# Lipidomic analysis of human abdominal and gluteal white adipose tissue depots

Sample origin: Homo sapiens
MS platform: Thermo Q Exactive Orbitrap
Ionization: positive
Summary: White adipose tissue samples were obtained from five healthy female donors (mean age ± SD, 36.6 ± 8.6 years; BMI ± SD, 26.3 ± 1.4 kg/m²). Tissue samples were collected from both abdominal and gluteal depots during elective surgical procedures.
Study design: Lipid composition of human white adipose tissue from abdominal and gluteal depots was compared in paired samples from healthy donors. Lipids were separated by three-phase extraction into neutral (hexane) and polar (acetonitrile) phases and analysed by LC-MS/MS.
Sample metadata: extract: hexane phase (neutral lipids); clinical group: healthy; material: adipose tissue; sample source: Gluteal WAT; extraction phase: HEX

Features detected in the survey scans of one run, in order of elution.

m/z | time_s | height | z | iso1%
272.223 | 182 | 4.1e4 | - | -
358.369 | 184 | 5.1e5 | - | -
252.218 | 184 | 4.8e4 | - | -
834.757 | 184 | 4.6e4 | - | -
526.433 | 187 | 5.2e5 | 1 | 30
500.360 | 187 | 1.3e5 | - | -
411.173 | 187 | 1.0e5 | - | -
448.340 | 187 | 9.8e4 | - | -
360.363 | 187 | 6.3e4 | - | -
464.360 | 190 | 1.1e6 | - | -
380.338 | 190 | 4.5e5 | 1 | 27
560.417 | 190 | 4.4e5 | 1 | 36
363.311 | 190 | 1.9e5 | - | -
530.371 | 190 | 1.6e5 | - | -
311.257 | 190 | 1.2e5 | - | -
492.867 | 190 | 6.8e4 | - | -
289.274 | 192 | 1.3e5 | - | -
426.325 | 192 | 5.4e4 | - | -
733.521 | 192 | 5.2e4 | - | -
557.446 | 192 | 5.1e4 | - | -
482.407 | 195 | 5.7e5 | 1 | 30
319.285 | 195 | 5.3e5 | - | -
336.312 | 195 | 5.1e5 | 1 | 18
456.333 | 195 | 1.4e5 | - | -
422.350 | 195 | 1.4e5 | - | -
372.348 | 195 | 7.1e4 | - | -
865.770 | 195 | 6.2e4 | - | -
369.385 | 195 | 4.9e4 | - | -
516.391 | 198 | 6.5e5 | 1 | 30
330.337 | 198 | 2.2e5 | - | -
352.322 | 198 | 1.5e5 | - | -
376.271 | 198 | 1.2e5 | - | -
492.365 | 198 | 1.1e5 | - | -
602.931 | 198 | 6.6e4 | - | -
544.424 | 198 | 6.0e4 | - | -
862.751 | 198 | 5.3e4 | - | -
427.247 | 198 | 5.1e4 | - | -
333.301 | 200 | 2.2e5 | 1 | 19
536.893 | 200 | 8.0e4 | - | -
356.390 | 200 | 7.5e4 | - | -
334.332 | 200 | 4.6e4 | - | -
284.332 | 203 | 9.3e5 | 1 | 21
772.544 | 203 | 4.9e5 | - | -
275.259 | 203 | 4.1e5 | - | -
728.489 | 203 | 2.3e5 | - | -
292.285 | 203 | 1.1e5 | - | -
598.446 | 203 | 9.9e4 | - | -
270.316 | 203 | 9.1e4 | - | -
351.331 | 203 | 7.6e4 | - | -
372.167 | 203 | 6.4e4 | - | -
251.165 | 203 | 5.7e4 | - | -
834.616 | 203 | 5.4e4 | - | -
266.173 | 203 | 5.3e4 | - | -
572.489 | 203 | 5.1e4 | - | -
343.249 | 203 | 5.0e4 | - | -
702.495 | 206 | 1.4e6 | 1 | 47
438.380 | 206 | 8.0e5 | 1 | 29
472.364 | 206 | 7.3e5 | - | -
315.233 | 206 | 5.4e5 | - | -
267.123 | 206 | 3.1e5 | - | -
721.391 | 206 | 2.4e5 | - | -
412.306 | 206 | 1.5e5 | - | -
746.564 | 206 | 1.3e5 | 1 | 45
323.185 | 206 | 1.3e5 | - | -
554.419 | 206 | 9.3e4 | - | -
790.590 | 206 | 9.1e4 | - | -
663.455 | 206 | 5.5e4 | - | -
316.285 | 206 | 5.5e4 | - | -
427.390 | 206 | 5.0e4 | - | -
252.051 | 206 | 4.8e4 | - | -
722.595 | 206 | 4.2e4 | - | -
514.879 | 208 | 7.2e4 | - | -
306.301 | 208 | 5.9e4 | - | -
640.588 | 208 | 5.7e4 | - | -
548.348 | 208 | 5.2e4 | - | -
557.446 | 208 | 5.1e4 | - | -
337.236 | 214 | 1.2e6 | - | -
360.312 | 214 | 7.9e5 | - | -
332.280 | 214 | 3.8e5 | - | -
658.512 | 214 | 2.1e5 | - | -
328.358 | 214 | 1.0e5 | - | -
428.338 | 217 | 5.8e5 | - | -
394.354 | 219 | 5.4e5 | 1 | 14
430.390 | 219 | 5.3e5 | 1 | 24
485.362 | 219 | 1.5e5 | - | -
385.380 | 219 | 6.3e4 | - | -
703.541 | 219 | 5.5e4 | - | -
331.341 | 219 | 4.5e4 | - | -
374.064 | 219 | 4.3e4 | - | -
659.515 | 222 | 9.6e4 | - | -
328.082 | 222 | 5.1e4 | - | -
272.223 | 222 | 4.6e4 | - | -
357.312 | 225 | 3.2e5 | - | -
637.307 | 225 | 1.8e5 | - | -
484.418 | 225 | 9.0e4 | - | -
300.254 | 225 | 4.3e4 | - | -
654.334 | 227 | 6.7e5 | 1 | 39
261.222 | 227 | 5.2e4 | - | -
466.427 | 230 | 2.2e5 | - | -
377.327 | 230 | 1.4e5 | - | -
